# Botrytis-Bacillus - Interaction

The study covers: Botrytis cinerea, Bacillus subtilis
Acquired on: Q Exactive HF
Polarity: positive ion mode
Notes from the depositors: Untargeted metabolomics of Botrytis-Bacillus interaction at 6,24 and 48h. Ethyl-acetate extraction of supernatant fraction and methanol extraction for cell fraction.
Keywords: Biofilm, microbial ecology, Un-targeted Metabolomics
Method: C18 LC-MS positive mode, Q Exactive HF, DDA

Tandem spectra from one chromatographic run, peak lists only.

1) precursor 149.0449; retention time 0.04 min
m_z: [65.0394, 73.0473, 75.0267, 79.9493, 91.0579, 93.0373, 93.0430, 111.0439, 115.9703, 116.9664, 121.0284, 121.0377, 146.0956, 149.0449]
intensity: [14, 37, 30, 11, 100, 56, 12, 9, 27, 14, 49, 10, 9, 44]

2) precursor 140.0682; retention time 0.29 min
m_z: [74.0970, 81.0452, 114.0891, 140.0681]
intensity: [95, 2, 13, 100]

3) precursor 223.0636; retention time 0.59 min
m_z: [70.0657, 73.0474, 91.0579, 110.0714, 120.0809, 166.0865, 207.0334, 209.0122, 223.0633]
intensity: [2, 3, 6, 3, 100, 3, 3, 4, 8]

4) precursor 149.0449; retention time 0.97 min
m_z: [65.0395, 73.0473, 75.0266, 91.0579, 93.0373, 115.9707, 121.0281, 121.0382, 138.9856, 149.0450]
intensity: [11, 52, 26, 100, 59, 14, 50, 10, 12, 51]

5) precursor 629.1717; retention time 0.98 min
m_z: [94.0467, 190.8646, 244.9238, 267.7222, 323.0549, 341.0619, 359.0715, 369.0540, 478.8116, 601.1743]
intensity: [6, 6, 6, 8, 9, 34, 100, 25, 6, 12]

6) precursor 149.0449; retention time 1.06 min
m_z: [65.0391, 73.0473, 75.0269, 89.8873, 91.0579, 93.0373, 111.0447, 112.9103, 115.9700, 121.0287, 121.0379, 138.9867, 149.0453]
intensity: [17, 58, 32, 11, 100, 45, 11, 9, 31, 55, 10, 15, 43]

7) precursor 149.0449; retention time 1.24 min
m_z: [65.0392, 68.9185, 73.0476, 75.0267, 91.0579, 93.0378, 115.9700, 115.9790, 116.9663, 121.0286, 121.0391, 137.9901, 138.9864, 149.0441]
intensity: [16, 10, 44, 26, 100, 48, 30, 11, 11, 53, 13, 9, 13, 54]

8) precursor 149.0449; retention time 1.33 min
m_z: [65.0392, 73.0473, 75.0267, 91.0579, 93.0376, 96.9325, 115.9700, 116.9664, 121.0284, 121.0390, 121.0650, 138.9864, 149.0444]
intensity: [15, 39, 28, 100, 46, 9, 38, 14, 65, 16, 15, 13, 54]

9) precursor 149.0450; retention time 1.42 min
m_z: [65.0393, 71.9415, 73.0472, 75.0266, 76.1071, 91.0579, 93.0372, 115.9700, 116.9664, 121.0288, 138.9863, 149.0444]
intensity: [9, 9, 41, 23, 9, 100, 53, 29, 13, 51, 11, 59]

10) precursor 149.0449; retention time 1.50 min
m_z: [65.0390, 73.0475, 75.0267, 91.0578, 93.0370, 115.9703, 116.9666, 121.0285, 121.0391, 138.9865, 149.0450]
intensity: [18, 36, 21, 100, 41, 25, 11, 39, 17, 13, 56]

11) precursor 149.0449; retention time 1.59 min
m_z: [62.9957, 73.0475, 75.0267, 91.0579, 93.0371, 98.9942, 115.9701, 121.0287, 121.0378, 149.0443]
intensity: [9, 40, 24, 100, 51, 8, 12, 45, 9, 37]

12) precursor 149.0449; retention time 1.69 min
m_z: [73.0473, 75.0269, 91.0579, 93.0375, 115.9315, 115.9700, 116.9665, 121.0289, 121.0377, 126.1528, 138.9866, 149.0447]
intensity: [34, 29, 100, 53, 11, 30, 11, 51, 12, 8, 12, 51]

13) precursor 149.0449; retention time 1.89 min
m_z: [65.0392, 73.0474, 75.0267, 81.0604, 91.0578, 93.0375, 95.9239, 115.9703, 116.9661, 121.0285, 121.0386, 138.9861, 149.0445]
intensity: [11, 37, 30, 9, 100, 42, 8, 19, 12, 48, 12, 11, 49]

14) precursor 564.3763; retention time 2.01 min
m_z: [70.0658, 71.0691, 72.0812, 104.0530, 106.0492, 130.0868, 136.0760, 183.1492, 185.0920, 218.1427, 229.1548, 230.1579, 235.1441, 303.3227]
intensity: [100, 4, 3, 5, 4, 3, 18, 3, 3, 28, 92, 6, 6, 5]

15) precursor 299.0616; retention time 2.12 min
m_z: [70.0657, 86.0967, 91.0579, 125.9370, 218.8117, 267.0019, 268.9975, 283.0302, 285.0260, 299.0614]
intensity: [19, 11, 8, 5, 4, 6, 5, 19, 16, 100]

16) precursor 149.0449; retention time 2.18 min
m_z: [65.0395, 66.8892, 73.0474, 75.0267, 91.0579, 93.0373, 114.0180, 115.9703, 121.0284, 121.0380, 121.0480, 138.9861, 149.0441]
intensity: [9, 9, 55, 28, 100, 52, 9, 22, 38, 10, 15, 12, 56]

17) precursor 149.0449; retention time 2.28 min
m_z: [65.0393, 73.0473, 75.0267, 79.9497, 85.9622, 91.0579, 93.0371, 111.0843, 115.9698, 121.0284, 133.0147, 149.0445]
intensity: [23, 34, 37, 10, 12, 100, 61, 12, 22, 53, 11, 58]

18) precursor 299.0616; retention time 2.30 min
m_z: [70.0657, 74.9185, 86.0969, 91.0581, 135.1243, 266.9986, 281.0519, 283.0299, 285.0283, 299.0617]
intensity: [12, 6, 10, 6, 5, 6, 7, 20, 10, 100]

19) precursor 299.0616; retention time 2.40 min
m_z: [56.9399, 70.0657, 86.0971, 91.0572, 123.8706, 283.0305, 285.0273, 299.0613]
intensity: [6, 30, 11, 9, 7, 24, 12, 100]

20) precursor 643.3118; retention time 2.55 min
m_z: [56.0502, 70.0657, 86.0971, 169.1331, 181.0968, 191.0815, 207.0999, 209.0919, 233.1322, 261.1265, 292.1289, 356.1268, 377.2173, 441.2147]
intensity: [25, 36, 13, 23, 19, 82, 43, 22, 34, 9, 25, 100, 9, 11]

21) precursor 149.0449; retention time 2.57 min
m_z: [65.0389, 73.0471, 75.0266, 79.9490, 91.0578, 93.0375, 108.8575, 115.9701, 121.0285, 121.0391, 133.0150, 138.9851, 149.0448]
intensity: [13, 34, 28, 11, 100, 55, 11, 13, 46, 19, 11, 17, 41]

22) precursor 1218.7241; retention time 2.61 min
m_z: [86.0967, 110.0716, 138.0664, 178.1339, 183.1493, 206.1285, 211.1441, 223.1553, 229.1546, 251.1502, 433.2906, 439.2913, 461.2869, 689.4343]
intensity: [2, 41, 5, 12, 11, 3, 8, 37, 100, 43, 2, 22, 14, 36]

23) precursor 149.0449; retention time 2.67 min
m_z: [55.0225, 65.0390, 66.9568, 73.0473, 75.0266, 91.0580, 93.0372, 115.9703, 121.0288, 121.0378, 129.0034, 138.9857, 149.0449]
intensity: [10, 22, 10, 46, 33, 100, 66, 19, 53, 12, 12, 11, 44]

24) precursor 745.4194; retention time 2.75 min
m_z: [70.0655, 140.8591, 153.8161, 213.1149, 219.1934, 231.7936, 303.3269, 377.4208, 409.2263, 745.4191]
intensity: [20, 6, 5, 5, 40, 6, 9, 5, 6, 100]

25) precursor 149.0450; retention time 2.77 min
m_z: [73.0473, 75.0266, 91.0579, 93.0366, 115.9708, 116.9673, 121.0286, 140.8566, 149.0449]
intensity: [36, 28, 100, 40, 18, 12, 44, 9, 44]

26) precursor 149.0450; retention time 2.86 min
m_z: [65.0397, 73.0473, 75.0264, 91.0578, 93.0373, 105.0338, 121.0285, 121.0393, 133.0162, 138.9866, 149.0449]
intensity: [11, 39, 20, 100, 55, 24, 47, 14, 9, 10, 38]

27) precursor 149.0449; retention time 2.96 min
m_z: [58.9355, 65.0392, 73.0472, 75.0268, 80.0804, 88.9156, 91.0578, 93.0368, 115.9698, 121.0289, 121.0378, 138.9869, 149.0448]
intensity: [11, 23, 46, 32, 11, 12, 100, 45, 15, 62, 14, 14, 38]

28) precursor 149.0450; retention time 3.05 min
m_z: [65.0391, 73.0474, 75.0269, 91.0579, 93.0369, 115.9698, 116.9664, 121.0289, 121.0384, 142.0201, 149.0446]
intensity: [19, 39, 25, 100, 33, 14, 12, 48, 12, 10, 45]

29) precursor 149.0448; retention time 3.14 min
m_z: [65.0393, 73.0474, 75.0267, 91.0579, 93.0367, 115.9706, 121.0287, 121.0390, 131.9553, 149.0450]
intensity: [15, 32, 31, 100, 41, 18, 48, 19, 10, 45]

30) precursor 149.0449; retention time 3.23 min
m_z: [60.0064, 73.0473, 75.0266, 91.0578, 93.0369, 115.9700, 121.0285, 121.0382, 149.0443]
intensity: [9, 23, 22, 100, 46, 16, 44, 11, 48]

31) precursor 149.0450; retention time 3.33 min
m_z: [65.0391, 73.0473, 75.0268, 91.0579, 93.0376, 93.0426, 115.9705, 121.0285, 149.0450]
intensity: [24, 49, 41, 100, 62, 11, 14, 56, 57]

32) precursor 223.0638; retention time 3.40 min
m_z: [91.0579, 120.0805, 209.0117, 217.9119, 217.9380, 223.0639]
intensity: [31, 19, 12, 20, 100, 35]

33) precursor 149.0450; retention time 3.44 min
m_z: [65.0392, 73.0472, 75.0268, 91.0579, 93.0366, 115.9699, 121.0287, 121.0387, 121.0646, 149.0445]
intensity: [21, 37, 23, 100, 52, 14, 52, 19, 15, 57]

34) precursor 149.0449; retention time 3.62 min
m_z: [52.0486, 65.0392, 73.0473, 75.0263, 91.0579, 93.0369, 121.0285, 121.0390, 139.1691, 149.0443]
intensity: [11, 11, 35, 22, 100, 33, 48, 20, 10, 48]

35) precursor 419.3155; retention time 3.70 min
m_z: [57.0706, 70.0657, 71.0861, 85.1017, 110.0717, 149.0233, 165.8792, 167.0359, 217.9588, 303.3269, 347.2228, 366.9322]
intensity: [54, 23, 100, 45, 4, 82, 3, 4, 41, 8, 3, 3]

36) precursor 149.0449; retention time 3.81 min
m_z: [65.0392, 73.0474, 75.0267, 91.0580, 93.0369, 121.0288, 121.0381, 149.0445]
intensity: [11, 42, 26, 100, 47, 55, 12, 55]

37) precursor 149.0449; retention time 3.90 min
m_z: [73.0472, 75.0267, 91.0579, 93.0369, 107.0857, 115.9701, 121.0287, 149.0450]
intensity: [51, 37, 100, 51, 13, 17, 56, 47]

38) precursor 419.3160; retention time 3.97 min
m_z: [57.0706, 70.0658, 71.0862, 74.0420, 85.1017, 121.9902, 149.0235, 218.9570, 218.9920, 258.0666, 303.3291]
intensity: [52, 11, 100, 4, 47, 3, 84, 20, 9, 4, 5]

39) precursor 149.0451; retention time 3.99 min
m_z: [65.0392, 73.0473, 75.0266, 91.0580, 93.0374, 115.9702, 121.0285, 121.0389, 133.0132, 135.9275, 142.1471, 149.0438]
intensity: [27, 50, 26, 100, 58, 13, 62, 18, 10, 10, 12, 54]

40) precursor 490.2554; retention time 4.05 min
m_z: [63.0645, 70.0657, 72.0813, 218.0158, 218.0425, 229.1544, 303.3289]
intensity: [2, 100, 9, 4, 21, 29, 4]

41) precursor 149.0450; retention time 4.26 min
m_z: [65.0390, 73.0474, 75.0268, 91.0579, 93.0368, 93.0709, 121.0288, 121.0376, 149.0443]
intensity: [19, 44, 17, 100, 41, 15, 54, 11, 49]

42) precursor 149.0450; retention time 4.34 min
m_z: [65.0391, 73.0474, 75.0266, 91.0580, 93.0368, 107.0851, 115.9703, 121.0289, 121.0385, 121.0997, 149.0443]
intensity: [33, 46, 30, 100, 60, 16, 23, 73, 17, 15, 69]

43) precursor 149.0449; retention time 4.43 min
m_z: [65.0393, 73.0474, 75.0267, 91.0579, 93.0368, 121.0284, 121.0384, 149.0449]
intensity: [20, 34, 40, 100, 43, 59, 18, 43]

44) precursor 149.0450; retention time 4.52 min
m_z: [65.0391, 73.0473, 75.0268, 91.0578, 93.0373, 121.0288, 149.0449]
intensity: [16, 42, 26, 100, 50, 68, 44]

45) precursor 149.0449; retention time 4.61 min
m_z: [56.9611, 65.0392, 73.0473, 75.0268, 90.9407, 91.0579, 93.0367, 107.0858, 121.0285, 121.0387, 121.0645, 149.0451]
intensity: [9, 28, 40, 27, 9, 96, 35, 10, 100, 17, 10, 42]

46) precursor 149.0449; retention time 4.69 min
m_z: [65.0392, 73.0473, 75.0267, 91.0579, 93.0368, 121.0285, 121.0390, 149.0444]
intensity: [24, 60, 33, 100, 50, 75, 19, 57]

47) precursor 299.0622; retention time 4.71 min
m_z: [68.8989, 181.0134, 219.9030, 283.0279, 285.0291]
intensity: [48, 100, 43, 86, 55]

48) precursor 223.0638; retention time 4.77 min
m_z: [91.0577, 93.0545, 168.1787, 220.2509, 223.0636]
intensity: [54, 19, 15, 100, 67]

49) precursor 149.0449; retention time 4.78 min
m_z: [65.0392, 73.0474, 75.0267, 91.0579, 93.0368, 103.0382, 121.0286, 121.0388, 149.0445]
intensity: [17, 58, 35, 100, 50, 13, 92, 24, 63]

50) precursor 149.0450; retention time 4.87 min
m_z: [65.0392, 68.9418, 73.0474, 74.9560, 75.0267, 91.0580, 93.0376, 121.0287, 149.0440]
intensity: [26, 14, 48, 13, 32, 100, 61, 66, 61]

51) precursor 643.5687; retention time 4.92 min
m_z: [58.0659, 91.0547, 212.2374, 304.2999]
intensity: [10, 29, 19, 100]

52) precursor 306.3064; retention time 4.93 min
m_z: [58.0658, 59.0692, 91.0547, 92.0580, 93.0614, 212.2372, 213.2407, 214.2440, 306.3064]
intensity: [26, 9, 44, 43, 9, 4, 19, 19, 100]

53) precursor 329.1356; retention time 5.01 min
m_z: [98.9849, 136.1125, 303.3173, 329.1363]
intensity: [14, 7, 7, 100]

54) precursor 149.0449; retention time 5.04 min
m_z: [65.0391, 73.0471, 75.0265, 91.0579, 93.0372, 93.0703, 121.0286, 121.0384, 129.0539, 149.0448]
intensity: [24, 48, 24, 100, 22, 17, 81, 16, 13, 57]

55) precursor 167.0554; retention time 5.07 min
m_z: [64.0177, 75.0555, 93.0703, 107.0860, 111.0801, 115.9648, 121.0649, 121.0850, 121.9957, 123.1616, 135.8862, 139.1231, 142.9436, 167.0558]
intensity: [39, 32, 80, 48, 51, 44, 59, 100, 40, 37, 38, 55, 39, 62]

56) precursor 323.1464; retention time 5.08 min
m_z: [220.1190, 220.1534, 243.7753, 300.0595, 323.1466]
intensity: [13, 9, 4, 5, 100]

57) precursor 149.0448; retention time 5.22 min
m_z: [65.0392, 73.0473, 75.0266, 91.0580, 93.0374, 93.0704, 121.0286, 149.0445]
intensity: [22, 60, 27, 100, 64, 17, 59, 61]

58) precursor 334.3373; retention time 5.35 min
m_z: [58.0658, 59.0692, 91.0547, 92.0580, 93.0614, 240.2684, 241.2719, 242.2751, 334.3376]
intensity: [28, 9, 45, 39, 7, 3, 16, 19, 100]

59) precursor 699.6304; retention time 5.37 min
m_z: [58.0658, 91.0546, 217.8998, 240.2678, 314.0156, 332.3305, 529.9261]
intensity: [12, 27, 6, 19, 5, 100, 7]

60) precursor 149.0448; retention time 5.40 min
m_z: [65.0393, 73.0474, 75.0269, 91.0579, 93.0374, 105.0336, 121.0285, 121.0386, 149.0452]
intensity: [20, 45, 30, 84, 54, 100, 55, 18, 50]

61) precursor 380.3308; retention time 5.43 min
m_z: [68.0771, 91.0548, 134.0960, 181.1001, 219.0487, 219.0749, 288.2690, 366.9033, 380.3314]
intensity: [4, 40, 12, 7, 20, 11, 19, 4, 100]

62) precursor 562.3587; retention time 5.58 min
m_z: [57.0704, 74.0970, 109.8630, 154.0175, 223.1488]
intensity: [11, 100, 4, 4, 16]

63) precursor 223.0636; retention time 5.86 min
m_z: [57.0705, 73.0474, 80.9779, 91.0576, 149.0234, 217.9981, 218.0241, 223.0633]
intensity: [18, 11, 9, 25, 30, 15, 100, 29]

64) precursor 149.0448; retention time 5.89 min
m_z: [65.0393, 73.0473, 75.0267, 91.0578, 93.0342, 93.0374, 111.0444, 121.0286, 121.0397, 149.0451]
intensity: [34, 19, 11, 44, 5, 10, 13, 100, 26, 21]

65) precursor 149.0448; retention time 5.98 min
m_z: [65.0391, 73.0473, 75.0266, 91.0579, 93.0374, 100.1001, 111.0450, 121.0283, 121.0382, 149.0445]
intensity: [34, 31, 21, 100, 29, 14, 23, 95, 20, 47]

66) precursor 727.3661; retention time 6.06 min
m_z: [74.0967, 110.0341, 123.0416, 210.0863, 215.2290, 218.9638, 224.8999, 343.8391, 346.9301, 512.3660, 727.3652]
intensity: [4, 23, 11, 20, 4, 4, 4, 4, 4, 4, 100]

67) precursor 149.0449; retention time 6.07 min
m_z: [65.0391, 66.9814, 73.0473, 75.0268, 91.0578, 93.0371, 111.0446, 121.0287, 121.0384, 130.9640, 149.0448]
intensity: [32, 15, 35, 19, 90, 27, 17, 100, 22, 16, 42]

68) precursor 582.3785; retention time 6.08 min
m_z: [57.0706, 74.0970, 75.0785, 189.8904, 218.1462, 218.1732, 301.9662, 303.3186]
intensity: [11, 100, 2, 2, 11, 9, 2, 3]

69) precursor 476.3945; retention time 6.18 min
m_z: [57.0704, 74.0971, 170.1524, 218.9595, 218.9864, 264.7273]
intensity: [8, 100, 3, 10, 15, 3]

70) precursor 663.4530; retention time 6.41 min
m_z: [55.0284, 57.0705, 229.0257, 251.0471, 307.1113, 327.0778, 383.1407, 439.2031, 495.1821, 495.2657, 495.3512, 551.3277, 607.3917, 638.7537]
intensity: [4, 25, 2, 3, 3, 41, 47, 64, 4, 100, 3, 32, 8, 2]

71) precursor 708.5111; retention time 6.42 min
m_z: [55.0283, 57.0706, 303.3319, 327.0775, 341.7048, 383.1401, 394.2191, 439.2030, 445.6657, 495.2659, 551.3287, 607.3922, 663.4511]
intensity: [3, 16, 4, 18, 3, 41, 3, 66, 3, 100, 51, 30, 8]

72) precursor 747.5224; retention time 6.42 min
m_z: [59.9002, 59.9506, 303.3294, 747.5236]
intensity: [4, 5, 9, 100]

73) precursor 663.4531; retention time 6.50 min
m_z: [55.0281, 57.0706, 147.1169, 219.0441, 251.0464, 327.0777, 383.1404, 439.2031, 495.2656, 551.3281, 607.3927]
intensity: [4, 27, 2, 4, 4, 41, 57, 73, 100, 32, 8]

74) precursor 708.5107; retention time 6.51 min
m_z: [55.0281, 57.0705, 327.0781, 383.1405, 439.2032, 495.2656, 551.3286, 607.3909, 663.4525]
intensity: [4, 14, 18, 36, 59, 100, 63, 40, 9]

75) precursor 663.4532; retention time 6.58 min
m_z: [55.0282, 57.0706, 251.0457, 327.0783, 383.1404, 439.1356, 439.2032, 495.1813, 495.2658, 495.3506, 551.3281, 607.3895]
intensity: [3, 24, 3, 43, 50, 3, 69, 3, 100, 3, 36, 9]

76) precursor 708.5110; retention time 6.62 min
m_z: [55.0282, 55.0313, 57.0705, 84.9114, 214.8288, 327.0778, 375.9538, 383.1407, 439.2035, 495.2654, 518.1019, 551.3275, 607.3909, 663.4520]
intensity: [6, 4, 21, 3, 3, 26, 3, 52, 60, 100, 3, 51, 38, 8]

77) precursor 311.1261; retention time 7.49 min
m_z: [50.3244, 56.8275, 142.9386, 223.9474, 289.5445, 311.1261]
intensity: [4, 4, 100, 13, 4, 50]

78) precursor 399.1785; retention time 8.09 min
m_z: [142.9389, 220.9187, 303.3348, 399.1783]
intensity: [36, 5, 7, 100]

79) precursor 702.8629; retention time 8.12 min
m_z: [60.9658, 63.0087, 89.8969, 90.9771, 158.9642, 223.9380, 223.9591, 226.9515, 362.9261, 467.6696]
intensity: [4, 4, 4, 77, 63, 10, 5, 100, 6, 4]

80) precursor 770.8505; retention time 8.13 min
m_z: [90.9771, 158.9641, 226.9514, 294.9376, 362.9253, 372.0731, 430.9147, 489.5815]
intensity: [68, 62, 100, 4, 9, 2, 2, 2]

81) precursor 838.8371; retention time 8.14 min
m_z: [90.9771, 158.9641, 226.9515, 294.9396, 362.9261, 430.9140]
intensity: [46, 49, 100, 5, 15, 7]

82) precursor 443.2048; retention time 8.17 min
m_z: [63.0807, 90.9773, 142.9385, 153.8309, 363.2473, 443.2050]
intensity: [3, 17, 27, 3, 4, 100]

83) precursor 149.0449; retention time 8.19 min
m_z: [65.0395, 73.0475, 75.0268, 91.0579, 93.0370, 118.1563, 121.0285, 149.0448]
intensity: [28, 66, 28, 100, 38, 20, 87, 56]

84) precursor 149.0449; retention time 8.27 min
m_z: [65.0391, 73.0475, 75.0266, 91.0579, 93.0369, 121.0285, 121.9662, 149.0448]
intensity: [13, 40, 26, 100, 25, 57, 14, 31]

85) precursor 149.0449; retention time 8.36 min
m_z: [65.0392, 72.9375, 73.0473, 75.0267, 91.0577, 93.0368, 107.9062, 121.0285, 121.0383, 143.9277, 149.0444]
intensity: [28, 26, 44, 30, 100, 40, 14, 75, 21, 17, 37]

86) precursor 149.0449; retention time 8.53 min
m_z: [63.0867, 65.0394, 72.9379, 73.0474, 75.0267, 91.0578, 93.0367, 107.9062, 113.9635, 115.9701, 121.0289, 121.0645, 131.9747, 149.0447]
intensity: [14, 21, 17, 52, 24, 100, 47, 16, 23, 28, 70, 13, 24, 51]

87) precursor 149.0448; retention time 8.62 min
m_z: [53.0794, 65.0392, 73.0473, 79.9492, 91.0577, 93.0368, 107.9063, 115.9701, 116.9655, 121.0283, 123.0724, 138.9867, 143.9273, 149.0450]
intensity: [10, 12, 42, 15, 100, 47, 26, 38, 11, 55, 10, 13, 17, 46]

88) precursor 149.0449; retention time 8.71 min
m_z: [65.0391, 73.0474, 75.0268, 75.9200, 79.9494, 91.0579, 93.0375, 107.9060, 115.9703, 116.9668, 121.0289, 121.0381, 125.9164, 149.0453]
intensity: [24, 54, 29, 10, 17, 100, 48, 26, 46, 12, 52, 10, 14, 46]

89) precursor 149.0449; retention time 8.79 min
m_z: [65.0392, 73.0473, 75.0269, 91.0580, 93.0367, 97.9113, 107.9061, 113.9626, 115.9701, 121.0286, 121.0392, 143.9274, 149.0441]
intensity: [17, 39, 23, 100, 39, 10, 19, 9, 22, 48, 18, 13, 48]

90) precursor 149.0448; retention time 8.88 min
m_z: [65.0393, 73.0473, 75.0267, 79.9490, 91.0579, 93.0375, 107.9065, 115.9701, 116.9671, 121.0287, 121.0381, 131.0429, 143.9271, 149.0445]
intensity: [10, 32, 18, 8, 100, 54, 13, 28, 9, 44, 10, 10, 16, 45]

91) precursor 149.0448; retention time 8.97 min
m_z: [73.0473, 75.0266, 91.0580, 93.0371, 115.9702, 116.0921, 116.9665, 121.0288, 138.9864, 143.9261, 149.0448]
intensity: [45, 45, 100, 57, 33, 10, 14, 53, 13, 14, 40]
